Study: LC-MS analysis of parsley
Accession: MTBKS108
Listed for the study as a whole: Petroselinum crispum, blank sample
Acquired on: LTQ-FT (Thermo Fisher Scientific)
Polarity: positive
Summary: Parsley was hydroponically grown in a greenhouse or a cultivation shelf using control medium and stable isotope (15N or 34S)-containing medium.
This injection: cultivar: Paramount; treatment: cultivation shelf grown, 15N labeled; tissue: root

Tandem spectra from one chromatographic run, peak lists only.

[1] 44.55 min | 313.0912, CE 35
150.9507,100.0;
169.0083,8.7;
183.0277,2.2;
295.1133,56.5

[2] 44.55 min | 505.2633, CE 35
251.1594,11.2;
257.0919,5.9;
261.1976,45.4;
262.1550,6.5;
271.1590,6.5;
289.2294,75.7;
290.3290,6.6;
293.1079,7.5;
306.2461,10.7;
306.9970,100.0;
307.9613,9.5;
320.9806,4.7;
325.0331,5.9;
325.9910,4.4;
343.1216,20.1;
351.2394,8.0;
367.3543,5.0;
373.3733,5.6;
402.1591,7.6;
428.1441,5.6;
429.3502,4.5;
443.3872,8.7;
451.5177,4.9;
459.4031,5.0;
461.3187,7.2;
475.3744,4.8;
487.2746,75.6;
490.0416,8.5

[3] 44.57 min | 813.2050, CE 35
271.1441,51.0;
403.0860,2.8;
433.2229,6.7;
475.2610,2.2;
519.1995,100.0;
565.2628,2.6;
651.2385,69.1;
794.9301,2.2

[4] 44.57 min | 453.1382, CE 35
150.8356,11.6;
169.1529,5.5;
207.0629,13.6;
231.0491,17.1;
253.1894,20.8;
271.1564,5.1;
289.1811,11.4;
290.3561,9.9;
294.8176,5.9;
313.0359,36.3;
331.0665,17.6;
337.9465,6.0;
371.1818,5.3;
372.2474,25.6;
379.6629,5.5;
387.3275,5.4;
389.2209,4.8;
398.6874,13.8;
399.3236,24.2;
407.1837,14.0;
409.3626,9.1;
417.1105,23.6;
424.3479,4.5;
434.3206,40.1;
435.1907,100.0;
436.3308,6.7;
443.6762,6.4;
444.4153,16.5

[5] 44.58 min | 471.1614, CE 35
151.1285,9.2;
169.0555,13.4;
205.0399,17.2;
223.1838,18.9;
294.9477,7.0;
309.1136,7.2;
312.9654,100.0;
313.9884,9.9;
315.2095,6.4;
341.1681,21.6;
377.3989,11.9;
383.2834,5.3;
385.2231,26.1;
399.2077,5.3;
406.3457,7.6;
407.1749,6.1;
408.4871,8.2;
416.8704,6.6;
425.1527,11.6;
427.1935,23.6;
433.0063,5.3;
435.2605,15.6;
439.3783,5.7;
443.5313,5.5;
452.2736,26.5;
453.1621,76.0;
462.1289,23.4;
462.9135,6.5

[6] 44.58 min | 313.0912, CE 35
151.0220,100.0;
169.0532,8.0;
183.0802,2.3;
295.1793,54.0

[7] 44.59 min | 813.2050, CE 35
271.0699,57.5;
272.2104,8.1;
403.2314,4.1;
433.1007,5.8;
475.2524,2.9;
519.2106,100.0;
520.3210,22.2;
565.3356,4.7;
651.2506,77.2;
652.2302,18.7;
727.4173,2.7;
795.3796,2.6

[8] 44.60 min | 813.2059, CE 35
271.1664,53.0;
403.2941,2.8;
433.1964,5.6;
475.3704,3.3;
519.1816,100.0;
565.2471,2.7;
651.3112,66.7;
727.0554,3.2;
794.3745,2.3;
795.4135,2.5

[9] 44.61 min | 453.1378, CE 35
151.0143,16.3;
169.0996,23.2;
205.0275,6.3;
207.0071,26.0;
231.1170,22.8;
245.2117,7.8;
253.1518,18.9;
275.2579,8.2;
289.0532,17.3;
295.1633,9.0;
313.1302,26.9;
321.1112,5.9;
323.1620,20.2;
326.1165,6.3;
331.0923,11.0;
351.1311,5.6;
372.2893,35.4;
387.4427,18.9;
399.1402,23.1;
407.1485,18.8;
409.3699,9.9;
416.2404,12.1;
417.0651,31.7;
423.2970,14.8;
434.4669,58.6;
435.2357,100.0;
443.1269,9.3;
444.4143,27.9

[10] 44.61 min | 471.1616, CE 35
169.1203,4.8;
205.1836,18.5;
223.1790,34.7;
294.9485,9.2;
304.7038,6.8;
312.3900,24.2;
313.1838,72.2;
321.2767,10.1;
331.0996,5.8;
332.9386,5.1;
341.2930,19.2;
372.3369,5.6;
377.4197,11.5;
383.2916,4.9;
385.2456,42.0;
394.8378,9.0;
407.2957,11.8;
410.4450,9.3;
411.2260,5.4;
425.3192,15.4;
427.3999,20.1;
434.4668,8.1;
435.3928,25.6;
448.7113,4.8;
452.3508,61.5;
453.3672,100.0;
461.3717,8.6;
462.4744,11.1

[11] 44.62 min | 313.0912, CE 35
151.0173,100.0;
169.0866,9.9;
182.9967,2.8;
295.0995,56.4

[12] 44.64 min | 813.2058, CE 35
271.1667,57.4;
403.3019,4.7;
433.1450,9.1;
475.2435,3.0;
519.2103,100.0;
565.2293,4.3;
651.2238,70.0

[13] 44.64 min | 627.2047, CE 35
219.1775,6.1;
247.1008,100.0;
248.1291,8.1;
265.0397,49.4;
282.0183,10.3;
282.9487,21.9;
297.2906,5.6;
429.8802,6.3;
439.2780,9.6;
444.5392,68.5;
445.4588,8.0;
446.9576,7.3;
465.3160,9.3;
493.0228,8.4;
495.2645,7.4;
497.3257,6.8;
515.3316,6.1;
541.4383,10.8;
565.6371,5.4;
573.1110,8.2;
576.2712,5.2;
581.5403,7.6;
583.3228,14.3;
590.6396,7.4;
591.5211,9.0;
608.5981,36.9;
609.4358,17.5;
617.5316,10.5

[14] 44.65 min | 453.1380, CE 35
151.0608,6.2;
207.1284,7.3;
221.0887,4.6;
231.1405,15.6;
270.8206,4.9;
285.3180,6.5;
290.3189,6.0;
313.0643,24.5;
321.2264,6.0;
323.0526,8.6;
330.8912,5.8;
349.4152,5.0;
372.2250,21.4;
383.1839,5.0;
387.4268,6.0;
388.1979,4.6;
389.4445,7.5;
390.2932,6.5;
399.3072,6.4;
407.1856,15.2;
409.4034,18.0;
417.2110,12.5;
424.6947,6.7;
434.2242,17.6;
435.2888,100.0;
436.3010,4.7;
437.0907,6.1;
438.3292,10.4

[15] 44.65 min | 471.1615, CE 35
169.1333,10.5;
174.8657,6.3;
205.2071,20.7;
223.2108,50.7;
291.1962,11.1;
303.0258,7.6;
309.3271,24.0;
312.3341,14.7;
313.1539,62.5;
314.2750,9.1;
321.0072,7.1;
333.2137,5.8;
341.2309,22.4;
377.4603,5.8;
385.2464,48.5;
389.7890,5.5;
407.3304,16.0;
411.3937,12.0;
426.4539,5.2;
427.3247,18.9;
435.3307,22.4;
439.4315,6.6;
447.0052,5.7;
452.4319,41.9;
453.3084,100.0;
455.2914,5.5;
461.4585,10.2;
462.4327,14.2

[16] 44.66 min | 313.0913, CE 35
151.0596,100.0;
169.0673,7.6;
182.9799,5.0;
295.1091,65.1

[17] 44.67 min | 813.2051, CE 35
271.1580,51.9;
403.2398,3.0;
433.2197,3.6;
519.2697,100.0;
565.4129,2.3;
651.2241,67.4;
727.1735,3.0;
794.4745,2.5;
795.3370,4.0

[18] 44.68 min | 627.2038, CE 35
201.2022,6.2;
247.0900,100.0;
248.1562,3.4;
264.9495,24.6;
282.1382,9.9;
282.8434,17.9;
290.9437,4.5;
333.1912,3.2;
429.0930,13.8;
443.3891,3.6;
445.3405,9.8;
447.5418,3.0;
464.7881,5.0;
474.3746,3.8;
495.4570,3.8;
496.1431,4.6;
497.3019,3.5;
545.5543,4.1;
560.7805,5.4;
573.2148,3.0;
581.6066,4.0;
583.5008,5.8;
591.1733,7.1;
596.1646,3.9;
608.3089,15.4;
609.3988,22.9;
611.0344,4.5;
613.6061,3.5

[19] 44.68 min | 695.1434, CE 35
271.0754,100.0;
433.3903,3.3;
519.2421,19.6;
609.2661,24.0;
651.2335,5.0;
677.2930,4.1

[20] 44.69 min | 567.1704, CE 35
271.1893,43.5;
272.2361,32.3;
273.1550,15.2;
315.1742,18.0;
369.0928,13.6;
387.2443,20.1;
401.4433,8.1;
404.1069,13.3;
405.2618,100.0;
411.3415,7.1;
417.3873,11.4;
429.3240,7.1;
434.2392,17.2;
435.1199,47.7;
436.9228,17.7;
442.3757,9.2;
459.0722,11.2;
460.3787,7.1;
485.1991,6.9;
490.3295,10.5;
492.8159,9.6;
505.4514,8.4;
521.3626,9.9;
530.2668,19.3;
531.2130,13.1;
548.4212,33.6;
549.3749,61.6;
558.4589,11.2

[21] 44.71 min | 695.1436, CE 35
271.1148,100.0;
313.1826,2.4;
433.1490,4.1;
475.1727,3.1;
501.3036,2.2;
519.1926,19.1;
609.2115,21.5;
651.2116,5.3;
677.3046,6.6

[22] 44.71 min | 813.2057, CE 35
271.1487,58.0;
403.3469,3.6;
433.2068,6.8;
519.2747,100.0;
565.3768,6.1;
646.9661,2.1;
651.3085,72.3;
727.4916,2.1;
794.5997,2.7;
795.3967,3.2

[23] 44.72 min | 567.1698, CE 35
271.1080,29.7;
272.1477,43.1;
273.0373,17.4;
315.0886,22.6;
319.1415,6.8;
369.1086,32.6;
387.3087,6.8;
391.3100,7.9;
403.0239,7.3;
405.3155,100.0;
417.0609,9.5;
419.2890,12.5;
433.2836,8.8;
434.1507,29.3;
435.2339,32.6;
437.3447,8.2;
447.3310,8.7;
459.0173,19.1;
463.1416,15.7;
490.5287,6.5;
502.6609,7.0;
505.1403,6.9;
522.6796,10.5;
531.0621,12.0;
531.7726,9.5;
535.4622,10.5;
548.4105,30.0;
549.4272,63.4

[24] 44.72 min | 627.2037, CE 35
219.1938,3.2;
247.0797,100.0;
264.9573,29.0;
283.0609,25.3;
333.3347,4.4;
392.8642,3.9;
444.1345,15.7;
444.9084,37.1;
447.1971,4.9;
451.2174,8.7;
462.3336,3.0;
464.2332,3.6;
481.1343,5.5;
495.4255,2.9;
517.2297,4.5;
553.4304,4.0;
560.2009,2.9;
565.5269,4.8;
567.5148,2.6;
581.2154,3.4;
583.4570,8.2;
588.4597,2.9;
590.9350,6.0;
596.8952,2.6;
602.4831,5.5;
608.4287,28.7;
609.4163,18.3;
618.0881,5.6

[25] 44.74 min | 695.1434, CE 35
271.0892,100.0;
433.1537,2.6;
501.2878,2.6;
519.2288,21.6;
609.2195,20.5;
651.3613,3.3;
677.1183,6.7

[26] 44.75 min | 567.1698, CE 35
271.0195,27.6;
272.1487,39.0;
273.1382,22.9;
297.2822,4.8;
315.2195,11.3;
319.3013,4.7;
368.9011,11.6;
387.2035,12.3;
390.9330,4.6;
401.3492,4.8;
404.2985,11.1;
405.2379,100.0;
417.1475,17.0;
433.1785,11.5;
434.0771,20.6;
435.0510,67.1;
436.1667,13.4;
437.2305,6.2;
459.0258,10.1;
463.2913,5.8;
496.6810,4.9;
505.2143,9.5;
513.3019,4.8;
521.4633,4.6;
530.8854,8.2;
531.5135,15.6;
548.1541,11.6;
549.3878,46.4

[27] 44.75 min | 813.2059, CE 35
271.1195,43.4;
403.3042,2.7;
433.2029,4.7;
519.1923,100.0;
651.3098,67.1;
681.2643,4.8;
766.4641,2.4;
795.2484,4.9

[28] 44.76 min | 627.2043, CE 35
247.0966,100.0;
264.9997,36.0;
283.0000,26.4;
284.0963,3.9;
291.0980,4.1;
299.0752,3.6;
365.0865,3.2;
377.0731,6.4;
419.4229,5.0;
429.4355,13.1;
444.7416,68.3;
447.1901,4.0;
451.4098,4.0;
476.3973,5.8;
477.4432,4.3;
479.4125,6.0;
480.4565,3.9;
495.4473,3.4;
523.3799,8.9;
541.2413,3.0;
555.5491,7.6;
581.0709,13.2;
583.4855,6.5;
591.3353,3.6;
597.5530,3.9;
604.9496,5.3;
608.3228,14.8;
609.3792,27.1

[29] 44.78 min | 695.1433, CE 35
271.1094,100.0;
433.2538,3.0;
501.2225,2.5;
519.3235,20.6;
609.2994,21.6;
651.3748,2.2;
677.3597,4.1

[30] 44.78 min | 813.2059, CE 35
271.1480,42.8;
313.1436,2.1;
403.2184,2.7;
433.1894,9.9;
519.2234,100.0;
565.3464,2.4;
651.3166,69.8;
794.4327,3.1

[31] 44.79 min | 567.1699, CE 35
251.0660,9.0;
271.1296,40.1;
272.1945,77.8;
315.1706,33.8;
369.1730,16.1;
381.2365,7.3;
387.2339,14.5;
404.7631,86.4;
405.3980,76.4;
429.4607,12.7;
433.1215,14.5;
434.1402,21.0;
435.1284,67.6;
447.2020,7.7;
459.2159,31.2;
463.4020,8.3;
467.5215,10.2;
491.1573,10.7;
502.5797,14.9;
507.5644,11.1;
521.1885,9.1;
522.5288,10.7;
523.3195,13.5;
530.5865,8.0;
531.2824,17.0;
548.2462,26.1;
549.3174,100.0;
558.1618,25.7

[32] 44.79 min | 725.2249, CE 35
211.1185,12.8;
213.0101,10.2;
223.0560,2.8;
230.9864,9.6;
235.1864,3.0;
249.1397,4.8;
271.1477,5.2;
273.1932,11.8;
301.2460,3.8;
315.0677,3.9;
317.1038,2.8;
319.1828,11.5;
321.1221,5.7;
339.1999,23.6;
357.1259,20.2;
405.3333,5.6;
423.2653,2.4;
424.4705,4.2;
425.2579,15.1;
441.1265,6.1;
443.0876,47.1;
459.0880,5.9;
461.1127,100.0;
462.1871,6.7;
479.0138,59.1;
480.2309,2.3;
497.1113,5.9;
707.2759,2.9

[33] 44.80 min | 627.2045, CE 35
247.1513,100.0;
265.0860,38.2;
282.7285,40.7;
291.1083,5.2;
338.3101,5.5;
426.1750,5.9;
429.1338,7.7;
444.1085,10.5;
444.8809,36.8;
451.2321,10.2;
493.8035,8.8;
496.8098,5.2;
502.1349,6.1;
529.8532,5.1;
538.6286,6.6;
539.3463,5.2;
556.3925,5.4;
561.2806,7.3;
564.8632,10.4;
566.2862,6.2;
581.4784,5.6;
583.3501,17.3;
591.3577,20.2;
596.0848,5.8;
599.4783,7.5;
601.8893,6.1;
608.1868,27.0;
609.1218,67.7

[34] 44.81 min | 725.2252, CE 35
211.0195,13.5;
213.1265,6.9;
223.1718,2.5;
231.0760,13.9;
235.1713,2.9;
248.9804,5.0;
255.0385,3.4;
271.1226,3.4;
273.1116,13.9;
301.1003,2.4;
317.1538,2.2;
319.1729,12.6;
321.0116,6.7;
339.1991,26.6;
357.1006,16.4;
405.1750,4.7;
423.0358,4.9;
425.0684,17.3;
441.0371,4.2;
443.0696,41.7;
444.2181,2.4;
459.1702,8.1;
461.0621,100.0;
462.1973,6.7;
476.1008,3.5;
477.1515,2.2;
479.0121,61.5;
497.0759,7.7

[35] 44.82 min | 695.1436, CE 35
271.0940,100.0;
433.2241,3.5;
519.2896,20.3;
609.2601,19.7;
651.3021,4.4;
677.1949,5.5

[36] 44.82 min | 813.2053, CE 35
271.1768,40.5;
403.2007,2.6;
433.1403,4.8;
475.2881,3.7;
519.1928,100.0;
651.2244,68.5

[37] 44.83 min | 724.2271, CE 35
211.1079,19.8;
213.0014,6.7;
231.0485,8.4;
234.9102,4.2;
248.9845,3.2;
253.2121,3.1;
266.0882,2.7;
273.1927,11.2;
286.8475,4.0;
303.0699,2.9;
315.0899,3.1;
317.0353,3.0;
319.2895,7.5;
321.0511,3.8;
332.8048,2.9;
339.1942,28.6;
356.9383,15.0;
425.0756,18.9;
441.0002,4.4;
443.0453,48.1;
459.2137,5.3;
461.1543,100.0;
479.0750,71.6;
497.0914,7.3;
642.9529,2.9;
653.6042,3.3;
705.4443,6.1;
706.4808,3.6

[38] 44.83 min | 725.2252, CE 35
211.1304,21.9;
212.0869,4.4;
213.0582,9.8;
231.0682,12.5;
249.0240,7.4;
253.0894,5.0;
273.1287,17.3;
301.1718,5.3;
319.1592,15.3;
321.1505,7.9;
338.9987,28.4;
357.0154,23.0;
358.1094,4.7;
405.1851,5.5;
423.1325,6.2;
425.0334,25.6;
426.0861,3.4;
441.0381,8.5;
443.0871,59.4;
444.0726,7.1;
459.1694,8.9;
460.5632,20.6;
461.1770,100.0;
462.1277,24.3;
477.0259,8.9;
479.0067,90.7;
480.1474,12.0;
497.2039,6.4

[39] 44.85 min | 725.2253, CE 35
211.0867,16.5;
212.8962,9.7;
230.9319,12.2;
234.9454,2.8;
249.1058,4.3;
266.0660,2.0;
271.0428,2.1;
273.1565,10.1;
301.2966,2.7;
314.9984,3.0;
319.1469,10.2;
321.0508,6.2;
339.1187,22.4;
357.1575,12.6;
377.0765,2.2;
405.2956,5.9;
423.0965,5.8;
425.0623,20.8;
441.0774,5.6;
443.0798,39.8;
459.0178,7.7;
461.0795,100.0;
462.1409,6.2;
479.0381,57.6;
480.1703,3.3;
497.1267,7.6

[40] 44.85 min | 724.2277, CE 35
210.9395,10.9;
213.0061,11.9;
231.0656,12.4;
235.1152,2.8;
248.7695,4.0;
255.1240,2.5;
273.1248,17.4;
315.0040,2.8;
317.1783,2.0;
319.2094,12.7;
320.9625,5.3;
339.1478,23.9;
357.0386,13.5;
377.3197,2.2;
391.2300,2.2;
405.2571,2.4;
417.0666,5.0;
425.0436,24.9;
441.0806,3.1;
443.0894,38.2;
459.0721,8.7;
461.1671,100.0;
476.2350,2.3;
479.0449,57.4;
497.0973,7.6;
689.4670,2.1;
697.1370,2.5;
705.4368,5.1

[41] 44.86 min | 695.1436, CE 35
271.0661,100.0;
433.1862,4.5;
475.2575,2.3;
501.1947,2.0;
519.2308,25.9;
609.3448,22.9;
651.2775,4.6;
677.3361,4.5

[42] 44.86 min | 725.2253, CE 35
211.0289,13.8;
213.1228,9.9;
231.1912,8.6;
235.0637,4.5;
249.0496,7.0;
273.0150,11.4;
301.1980,2.5;
315.0778,2.2;
317.1179,2.1;
319.1145,10.2;
321.2692,3.0;
339.0423,21.9;
340.1752,2.0;
357.0660,16.9;
405.1779,4.0;
423.2380,4.8;
425.1096,17.5;
441.0657,6.1;
443.1176,48.6;
444.1251,3.1;
459.1523,8.0;
461.0945,100.0;
462.1132,12.3;
477.1342,5.2;
478.4246,5.3;
479.0784,59.4;
480.1176,7.2;
497.0144,6.5

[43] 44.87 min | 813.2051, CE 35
271.1530,49.7;
403.2207,2.7;
433.1183,5.9;
475.2313,2.0;
519.2659,100.0;
565.2536,3.6;
651.3154,73.1

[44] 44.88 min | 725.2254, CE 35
211.1569,16.1;
213.1788,6.5;
217.1411,2.9;
231.1360,11.6;
235.0872,3.8;
249.0331,6.2;
253.0784,2.7;
255.1059,2.2;
273.0063,12.8;
301.1627,2.5;
319.2106,11.3;
321.2085,4.7;
339.0663,22.6;
357.1281,13.9;
405.1074,6.0;
423.1628,4.2;
425.1605,18.6;
441.1247,7.4;
443.1155,43.8;
444.0975,3.2;
459.1080,7.1;
461.0685,100.0;
462.2330,5.5;
476.0831,3.8;
477.1703,3.2;
479.0123,58.5;
480.0629,4.0;
496.9296,10.8

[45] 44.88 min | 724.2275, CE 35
211.0808,15.4;
213.0392,9.0;
231.0968,9.7;
235.1679,3.2;
249.0544,6.8;
273.1508,12.3;
297.0289,3.8;
315.3361,2.7;
319.2072,10.4;
320.9453,7.3;
339.0340,29.2;
357.0505,20.9;
377.0295,3.2;
405.0865,5.4;
425.1868,18.2;
428.9635,2.5;
440.6877,2.7;
441.3094,5.0;
443.0809,65.6;
459.1684,8.0;
461.2137,100.0;
476.0479,8.3;
477.8633,3.2;
479.1091,71.4;
496.2968,3.2;
497.0919,16.9;
671.0539,3.1;
705.3257,3.3

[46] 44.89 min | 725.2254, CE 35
211.0694,14.4;
213.0070,8.6;
230.9777,11.9;
234.9945,4.9;
249.0322,10.2;
253.0885,2.9;
267.1378,3.6;
273.0581,13.9;
301.2685,4.9;
315.1995,3.5;
319.2327,12.6;
321.1844,5.8;
339.0173,23.4;
357.0491,20.2;
405.2312,5.6;
423.1004,4.5;
425.2233,17.0;
441.1447,6.5;
443.0841,46.9;
444.2004,7.5;
459.0240,7.9;
460.4977,12.7;
461.1814,100.0;
462.1589,12.3;
477.1158,5.9;
479.0023,68.4;
480.1228,10.4;
497.0319,11.6

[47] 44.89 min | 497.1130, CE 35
189.0802,2.2;
244.8993,2.6;
249.1850,3.9;
273.0043,2.4;
303.0074,2.3;
311.2016,2.7;
315.1760,2.5;
333.2195,3.1;
334.9950,3.7;
339.0577,3.9;
357.0015,3.1;
365.2910,2.3;
367.2073,4.7;
419.8769,2.2;
436.3254,2.0;
442.6862,3.0;
443.3524,8.5;
453.2006,10.5;
461.1899,46.7;
465.3780,2.9;
473.9406,2.4;
477.5173,3.2;
478.5580,29.7;
479.1670,100.0;
487.5478,3.4

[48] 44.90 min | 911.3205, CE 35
297.2321,2.3;
304.2545,2.3;
305.2067,30.1;
365.2701,5.0;
407.2548,6.8;
473.3575,3.3;
491.4462,9.6;
509.3866,17.2;
545.4024,4.6;
587.3535,4.5;
605.5207,4.2;
623.3489,7.1;
640.5700,7.9;
641.4503,65.8;
676.6683,3.2;
677.3434,39.8;
735.4539,6.9;
761.4714,4.1;
779.3802,100.0

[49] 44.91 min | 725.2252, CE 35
211.1190,15.1;
213.1047,7.3;
231.1049,10.6;
235.0588,2.7;
248.8355,5.4;
253.1217,2.8;
273.0790,13.6;
317.1819,2.4;
319.1852,9.7;
320.3558,2.9;
321.0938,4.0;
339.2618,17.5;
357.1649,12.3;
405.2076,4.7;
423.1352,3.3;
425.2236,14.7;
441.2686,5.1;
443.2150,33.8;
444.1492,3.9;
459.2430,5.9;
461.0856,100.0;
462.3067,5.8;
476.5666,3.8;
477.2853,3.3;
479.0435,53.4;
480.0916,4.1;
496.5179,2.5;
497.1869,7.4

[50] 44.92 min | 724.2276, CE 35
211.1235,23.0;
213.1049,12.8;
231.0120,11.7;
235.0414,4.3;
249.0149,3.9;
266.1438,3.4;
273.0747,10.7;
297.0197,2.5;
301.1578,4.2;
315.1696,3.7;
316.9904,4.4;
319.1416,12.6;
321.0137,10.0;
339.1530,23.3;
357.0373,25.2;
405.1440,4.7;
423.2158,3.9;
425.0684,15.9;
441.1385,4.2;
443.2210,51.1;
459.0261,9.9;
461.0714,100.0;
476.1616,4.9;
479.0961,64.1;
497.0398,10.3;
561.5242,2.7;
575.5273,2.5;
705.4356,2.9

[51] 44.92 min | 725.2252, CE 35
211.0427,14.8;
213.0101,8.5;
231.0253,12.8;
235.0368,3.4;
248.9482,5.8;
267.0751,3.5;
273.1035,10.5;
301.2160,2.8;
319.1276,11.3;
320.3423,2.9;
321.2412,5.3;
339.0934,19.5;
357.0566,15.5;
405.1468,5.3;
423.0980,4.6;
425.1086,15.8;
426.0527,3.4;
441.1497,6.9;
443.0677,36.9;
444.2211,5.1;
459.1153,6.2;
461.0753,100.0;
462.2230,12.4;
477.3176,2.6;
478.5225,9.4;
479.1425,49.7;
480.0723,6.5;
496.9102,9.9
